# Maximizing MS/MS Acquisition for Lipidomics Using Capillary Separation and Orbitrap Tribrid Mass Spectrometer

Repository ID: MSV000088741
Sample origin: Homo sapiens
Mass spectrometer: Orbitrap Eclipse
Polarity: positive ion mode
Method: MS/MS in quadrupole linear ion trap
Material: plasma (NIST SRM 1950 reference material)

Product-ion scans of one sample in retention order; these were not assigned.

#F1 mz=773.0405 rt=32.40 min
ProductMz | Height
---: | ---:
73.0350 | 102
149.0361 | 289
150.0211 | 87
166.9440 | 260
168.0280 | 74
184.1550 | 94
221.0470 | 673
222.0701 | 260
225.0721 | 657
226.0291 | 228
226.9570 | 139
239.0020 | 1000
239.9921 | 372
295.0890 | 374
296.1120 | 286
299.0700 | 459
299.9861 | 340
313.0550 | 104
314.1320 | 65
355.9980 | 71
369.0610 | 270
370.1390 | 262

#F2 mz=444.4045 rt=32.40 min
ProductMz | Height
---: | ---:
56.9771 | 61
81.0360 | 12
121.1080 | 56
139.1440 | 157
149.1131 | 17
157.0520 | 10
167.0960 | 16
185.0860 | 290
203.1550 | 1000
221.0831 | 12
239.0260 | 19
240.1150 | 14
315.2350 | 31

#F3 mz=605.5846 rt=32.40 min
ProductMz | Height
---: | ---:
67.0180 | 257
68.9651 | 258
71.0881 | 342
81.0150 | 511
83.1190 | 467
93.0590 | 71
95.1031 | 654
97.0411 | 392
107.0560 | 67
109.1200 | 364
111.1210 | 229
123.1131 | 225
135.1090 | 247
137.1370 | 121
149.1240 | 99
151.0590 | 82
247.2670 | 121
265.2480 | 332
267.3051 | 123
299.2401 | 897
346.3510 | 1000
570.6260 | 742

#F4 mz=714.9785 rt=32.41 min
ProductMz | Height
---: | ---:
121.0051 | 148
355.8790 | 219
383.7591 | 690
398.7650 | 159
425.7140 | 1000
440.7360 | 304
466.9370 | 167
467.9490 | 740
482.9240 | 302
494.8721 | 164
509.8940 | 844
510.2941 | 178
513.8181 | 511
520.6740 | 162
535.9400 | 168
536.7090 | 161
541.8370 | 203
563.6771 | 179
577.6210 | 392
577.9790 | 646
590.9120 | 358
605.0651 | 441

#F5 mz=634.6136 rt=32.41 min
ProductMz | Height
---: | ---:
250.1050 | 77
262.3250 | 1000
264.2831 | 182
266.1750 | 82
267.1601 | 196
280.2480 | 174
337.3371 | 194
356.8181 | 97
384.7921 | 421
398.9301 | 146
399.9280 | 104
426.9620 | 290
440.7541 | 84
441.4731 | 85
441.9030 | 95
468.9850 | 469
483.7290 | 164
510.8621 | 347
525.9760 | 224
552.9821 | 342
599.5211 | 126
616.6661 | 432

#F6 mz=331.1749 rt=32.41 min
ProductMz | Height
---: | ---:
54.9761 | 58
71.0780 | 115
72.9160 | 62
81.1090 | 77
83.0670 | 72
85.1050 | 60
90.9831 | 125
95.0390 | 148
98.9550 | 1000
108.0900 | 253
109.0501 | 74
116.9250 | 74
121.1300 | 78
133.0641 | 90
135.0310 | 62
149.1931 | 136
175.1761 | 80
177.0400 | 70
228.9220 | 302
271.0131 | 408
275.1631 | 111
289.2450 | 79

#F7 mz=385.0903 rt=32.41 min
ProductMz | Height
---: | ---:
56.9550 | 15
73.0320 | 128
90.9850 | 129
99.0691 | 54
123.1090 | 23
149.0360 | 184
167.0710 | 166
202.1200 | 22
221.0930 | 358
225.0701 | 1000
227.0741 | 148
229.0770 | 16
239.1010 | 403
281.0641 | 64
283.1060 | 19
285.2130 | 12
295.1440 | 178
298.9531 | 245
313.0381 | 47
335.0840 | 11
356.8060 | 606
367.1821 | 11

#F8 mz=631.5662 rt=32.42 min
ProductMz | Height
---: | ---:
67.0301 | 489
69.0110 | 494
71.0571 | 264
80.9670 | 974
93.0480 | 199
97.1040 | 364
107.1140 | 279
108.9490 | 403
111.0470 | 416
123.0720 | 235
135.1020 | 462
137.1690 | 190
165.0420 | 214
193.0620 | 177
223.1210 | 163
264.1990 | 350
265.2191 | 749
293.0590 | 294
507.9930 | 204
549.9891 | 157
575.3740 | 181
613.6300 | 1000

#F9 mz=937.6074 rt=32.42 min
ProductMz | Height
---: | ---:
86.0941 | 91
104.1110 | 148
147.0441 | 33
183.9960 | 51
206.0211 | 92
273.6940 | 32
288.8730 | 29
298.2001 | 26
305.9871 | 1000
306.9330 | 27
307.7350 | 38
570.5001 | 32
633.6270 | 25
636.2630 | 23
652.6351 | 81
736.7610 | 28
760.7291 | 173
789.4640 | 34
809.6190 | 29
819.6180 | 34
891.6160 | 33
919.5251 | 36

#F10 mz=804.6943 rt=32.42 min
ProductMz | Height
---: | ---:
70.9221 | 14
104.0121 | 10
124.9530 | 11
146.9180 | 172
184.0430 | 738
185.0181 | 197
186.0980 | 97
216.1240 | 10
313.3860 | 47
441.1790 | 17
489.2570 | 38
495.2080 | 36
551.4770 | 32
599.5320 | 94
607.4141 | 29
621.0151 | 18
621.5701 | 1000
622.3420 | 10
645.6970 | 11
745.0331 | 11
745.5441 | 386
746.2130 | 10

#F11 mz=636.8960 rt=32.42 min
ProductMz | Height
---: | ---:
264.1841 | 603
265.3051 | 321
337.2841 | 483
338.2931 | 516
339.3320 | 379
340.3150 | 581
357.7870 | 495
358.7670 | 533
385.6580 | 663
387.7120 | 675
401.8210 | 821
428.3441 | 412
430.0340 | 629
471.0890 | 414
471.8810 | 694
485.6620 | 372
485.9790 | 352
486.8320 | 374
512.9921 | 324
513.8830 | 1000
602.6030 | 588
619.6480 | 514

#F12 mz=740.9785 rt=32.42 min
ProductMz | Height
---: | ---:
85.9920 | 28
184.0831 | 1000
185.0900 | 342
186.0210 | 141
239.0660 | 35
284.8971 | 29
340.9360 | 30
356.9501 | 27
358.8590 | 38
417.9410 | 28
440.0751 | 30
452.2071 | 43
467.5410 | 34
481.3220 | 39
508.8340 | 30
535.9460 | 35
618.0731 | 60
657.1851 | 30
679.2650 | 40
681.4130 | 40
717.1170 | 39
723.5480 | 28

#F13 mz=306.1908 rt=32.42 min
ProductMz | Height
---: | ---:
54.9360 | 107
57.0150 | 67
68.9431 | 92
72.9770 | 83
80.9050 | 56
87.9980 | 198
93.0370 | 56
96.0041 | 72
99.0760 | 1000
105.1430 | 64
111.0070 | 82
134.1720 | 42
142.9800 | 57
143.9040 | 45
166.1880 | 44
190.2351 | 62
227.2370 | 65
229.1210 | 41
248.0790 | 99
250.0330 | 42
288.2370 | 108
289.1691 | 61

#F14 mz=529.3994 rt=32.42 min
ProductMz | Height
---: | ---:
59.9800 | 11
86.0800 | 61
102.1060 | 89
103.0670 | 20
104.1271 | 745
124.9781 | 11
184.0390 | 1000
258.1020 | 24
285.0311 | 10
346.3310 | 29
452.2340 | 15
511.4270 | 175
512.0090 | 13

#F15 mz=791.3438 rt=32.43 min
ProductMz | Height
---: | ---:
86.0480 | 56
147.0400 | 15
184.0430 | 1000
185.0110 | 28
264.1950 | 74
314.3290 | 204
314.9450 | 19
315.3330 | 274
493.4560 | 10
609.5510 | 17
612.6581 | 16
630.5231 | 12
651.6011 | 45
733.5491 | 55
775.3311 | 89

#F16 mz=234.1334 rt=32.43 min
ProductMz | Height
---: | ---:
54.9900 | 124
57.0270 | 75
71.0280 | 106
83.0531 | 141
85.0900 | 61
89.0770 | 200
92.9600 | 43
99.0231 | 69
101.0250 | 110
111.0630 | 595
129.1300 | 136
133.0690 | 39
147.0821 | 71
154.9731 | 712
173.1241 | 961
174.2170 | 40
178.1840 | 35
188.9631 | 34
199.0720 | 90
205.8620 | 37
216.0550 | 52
217.0750 | 1000

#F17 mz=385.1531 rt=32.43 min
ProductMz | Height
---: | ---:
72.9680 | 171
91.0680 | 205
149.0310 | 274
151.0380 | 73
161.9671 | 77
166.9771 | 243
221.0611 | 258
222.0500 | 124
223.1320 | 369
225.0540 | 519
226.0470 | 243
227.0530 | 1000
239.0421 | 177
241.0081 | 387
285.0790 | 80
297.0620 | 152
298.0730 | 89
299.0550 | 155
301.1590 | 317
331.1250 | 106
358.4390 | 83
358.9261 | 182

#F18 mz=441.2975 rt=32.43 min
ProductMz | Height
---: | ---:
57.0251 | 44
67.0420 | 37
80.9860 | 53
83.0470 | 57
95.0710 | 70
99.0151 | 1000
109.0950 | 44
121.0570 | 36
123.1101 | 41
135.1161 | 38
142.9320 | 38
159.0260 | 136
180.9560 | 51
199.0890 | 37
265.2580 | 91
315.1620 | 56
328.9630 | 50
352.1341 | 282
381.3130 | 191
384.1581 | 37
385.1541 | 118
423.2421 | 39

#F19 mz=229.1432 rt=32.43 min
ProductMz | Height
---: | ---:
54.9200 | 120
56.9530 | 79
67.0210 | 48
69.0201 | 207
83.0751 | 42
88.0120 | 48
95.0540 | 27
97.0760 | 38
100.1180 | 1000
105.0981 | 49
108.0090 | 85
111.1530 | 28
114.0390 | 120
115.1080 | 85
123.0270 | 32
142.1001 | 40
150.9400 | 78
155.0560 | 34
159.1791 | 28
172.9920 | 28
183.0550 | 42
187.0310 | 36

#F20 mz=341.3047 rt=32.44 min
ProductMz | Height
---: | ---:
54.9240 | 216
56.9361 | 1000
58.0241 | 111
66.9710 | 103
68.9951 | 125
71.0691 | 490
72.0711 | 150
72.9930 | 546
74.0860 | 164
80.9910 | 151
81.9971 | 70
83.0750 | 109
86.1140 | 75
92.0370 | 127
95.0950 | 229
96.1121 | 103
98.0950 | 74
99.0900 | 685
100.0370 | 323
109.0910 | 160
286.2320 | 179
325.8711 | 178

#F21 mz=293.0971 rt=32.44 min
ProductMz | Height
---: | ---:
56.9511 | 111
58.9840 | 106
69.0561 | 70
71.0910 | 40
83.0840 | 36
96.9991 | 64
101.0530 | 774
107.1330 | 56
109.1430 | 64
123.0171 | 1000
148.8640 | 159
150.9851 | 38
159.0950 | 32
173.0470 | 43
180.9900 | 38
193.0851 | 40
196.9450 | 96
202.1960 | 39
209.0180 | 46
231.2370 | 41
233.0970 | 86
237.1440 | 89

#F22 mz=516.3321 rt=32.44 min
ProductMz | Height
---: | ---:
57.0400 | 105
70.9210 | 30
81.0300 | 31
85.0830 | 104
100.0111 | 58
102.1161 | 1000
107.0700 | 31
119.0580 | 407
127.1290 | 63
134.9030 | 28
181.0200 | 29
204.1850 | 36
284.6950 | 43
306.0730 | 42
327.1200 | 74
345.3060 | 39
355.2740 | 375
355.7060 | 37
404.1561 | 38
460.5221 | 55
481.1530 | 37
498.3720 | 29

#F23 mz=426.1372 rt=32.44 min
ProductMz | Height
---: | ---:
58.9110 | 47
70.9550 | 60
86.9410 | 53
98.9510 | 59
111.0581 | 47
123.0940 | 55
184.0820 | 48
202.1731 | 87
209.9051 | 71
228.8790 | 281
229.2910 | 86
270.9391 | 121
271.2731 | 139
284.8311 | 137
349.1250 | 174
355.0990 | 51
355.7690 | 1000
356.3090 | 52
357.7550 | 63
384.1010 | 97
397.8820 | 46
409.3450 | 71

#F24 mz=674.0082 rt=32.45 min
ProductMz | Height
---: | ---:
353.8680 | 85
356.6581 | 96
381.8300 | 475
393.8470 | 89
397.6960 | 111
423.7970 | 550
424.1170 | 164
438.9111 | 198
453.0301 | 93
465.5520 | 94
465.9830 | 260
480.6750 | 172
481.1020 | 153
507.8191 | 622
508.1620 | 206
509.1981 | 103
510.0530 | 89
522.7850 | 304
550.0180 | 1000
581.8890 | 86
618.9651 | 86
632.2220 | 94

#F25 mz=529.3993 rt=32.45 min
ProductMz | Height
---: | ---:
85.1050 | 26
86.0691 | 86
102.1030 | 52
103.0610 | 34
104.1080 | 529
105.0870 | 281
124.0721 | 23
171.1761 | 21
184.0070 | 1000
184.9890 | 378
284.9571 | 30
312.7451 | 24
369.3550 | 173
369.7010 | 31
453.1651 | 47
470.2630 | 26
474.2910 | 46
500.9661 | 21
512.2860 | 231
512.7160 | 33
513.2421 | 21
526.8141 | 27

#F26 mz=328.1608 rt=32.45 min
ProductMz | Height
---: | ---:
56.9891 | 141
73.0480 | 101
83.9451 | 39
84.9990 | 58
88.0560 | 45
91.0690 | 99
94.9690 | 73
98.9520 | 182
123.0020 | 42
145.0051 | 66
153.1720 | 44
154.1040 | 55
221.0600 | 824
225.0800 | 427
226.8680 | 65
229.1041 | 91
230.1440 | 69
234.0520 | 91
238.9621 | 1000
240.0150 | 36
252.2270 | 36
310.0440 | 41

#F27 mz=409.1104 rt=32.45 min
ProductMz | Height
---: | ---:
56.9571 | 141
69.0821 | 90
70.9870 | 87
81.0710 | 109
83.0540 | 152
85.0661 | 67
95.0011 | 73
97.0990 | 81
109.0520 | 98
111.0370 | 81
125.0420 | 62
133.1301 | 56
135.0920 | 52
210.9541 | 62
229.0161 | 1000
231.0250 | 121
259.0991 | 62
271.0261 | 936
352.7630 | 74
353.1510 | 63
380.7551 | 58
391.2700 | 137

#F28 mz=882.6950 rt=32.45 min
ProductMz | Height
---: | ---:
104.1230 | 27
124.9480 | 29
146.9621 | 18
184.0901 | 1000
185.0710 | 109
186.0390 | 44
283.9640 | 11
295.0970 | 16
305.8751 | 104
306.3420 | 10
307.0800 | 15
324.2910 | 16
605.5030 | 22
721.6940 | 13
823.6820 | 12

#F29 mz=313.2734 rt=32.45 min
ProductMz | Height
---: | ---:
54.9841 | 656
56.9661 | 149
57.9770 | 25
69.0890 | 38
71.1040 | 61
79.0291 | 33
81.0591 | 294
83.0520 | 37
85.0750 | 31
91.0670 | 1000
92.0451 | 572
97.0920 | 24
99.0090 | 80
110.0560 | 25
111.0420 | 29
123.0151 | 31
124.9701 | 22
149.0630 | 411
149.9920 | 292
153.0660 | 38
225.1060 | 666
225.9601 | 77

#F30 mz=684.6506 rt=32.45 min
ProductMz | Height
---: | ---:
88.0170 | 48
95.1341 | 38
263.3321 | 84
280.2580 | 316
281.3020 | 42
298.0320 | 50
298.3700 | 117
316.2810 | 177
334.3430 | 96
368.4400 | 177
392.3951 | 39
411.1981 | 47
422.2760 | 81
516.4150 | 36
537.3781 | 32
569.5680 | 69
571.3260 | 49
572.5391 | 121
628.5270 | 110
648.6880 | 1000
666.7291 | 632
667.3091 | 44
